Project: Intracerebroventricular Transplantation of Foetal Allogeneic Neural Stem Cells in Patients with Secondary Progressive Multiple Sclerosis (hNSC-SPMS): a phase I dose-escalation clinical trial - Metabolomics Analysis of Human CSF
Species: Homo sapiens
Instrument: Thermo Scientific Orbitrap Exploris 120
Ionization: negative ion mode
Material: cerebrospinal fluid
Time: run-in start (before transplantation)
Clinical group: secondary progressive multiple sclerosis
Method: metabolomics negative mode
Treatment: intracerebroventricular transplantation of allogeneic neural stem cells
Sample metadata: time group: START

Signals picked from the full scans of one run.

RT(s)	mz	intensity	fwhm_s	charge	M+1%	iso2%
152	805.1050	2.3e5	4	1	39	-
152	314.0824	2.0e5	2	-	-	-
152	701.5126	1.5e5	6	-	-	-
152	779.5636	1.4e5	6	-	-	-
152	706.0977	1.4e5	4	-	-	-
152	587.3393	1.3e5	5	-	-	-
152	855.5950	1.2e5	6	-	-	-
152	792.5314	1.1e5	2	-	-	-
152	329.2882	1.1e5	5	-	-	-
152	716.5232	1.0e5	4	-	-	-
152	850.4906	9.9e4	2	-	-	-
152	279.1636	9.2e4	4	-	-	-
152	944.1851	8.5e4	4	-	-	-
152	227.2017	7.4e4	1	-	-	-
152	486.7042	6.9e4	3	-	-	-
152	393.2962	6.9e4	2	-	-	-
152	218.8578	6.6e4	1	-	-	-
152	509.3619	1.2e6	6	-	-	-
152	593.3728	2.5e5	6	1	39	-
152	818.5908	2.0e5	6	1	43	-
152	792.5757	2.0e5	6	-	-	-
152	525.2013	1.7e5	5	-	-	-
152	575.0875	1.6e5	2	-	-	-
152	597.3680	1.3e5	5	-	-	-
152	596.1021	1.3e5	2	-	-	-
152	129.0557	1.3e5	6	-	-	-
152	393.1049	1.2e5	1	-	-	-
152	451.2915	1.1e5	6	-	-	-
152	285.0832	8.7e4	4	-	-	-
152	127.8974	7.0e4	4	-	-	-
152	557.0595	1.2e6	1	1	40	57
152	575.0701	1.1e6	1	1	43	58
152	599.0604	9.9e5	1	1	52	23
152	602.0892	3.5e5	1	-	-	-
152	645.0658	2.3e5	1	-	-	-
152	375.0244	2.2e5	3	-	-	-
152	659.0816	2.1e5	1	1	50	-
152	539.0931	1.2e5	1	-	-	-
152	160.0378	1.0e5	5	-	-	-
152	144.9234	9.9e4	6	-	-	-
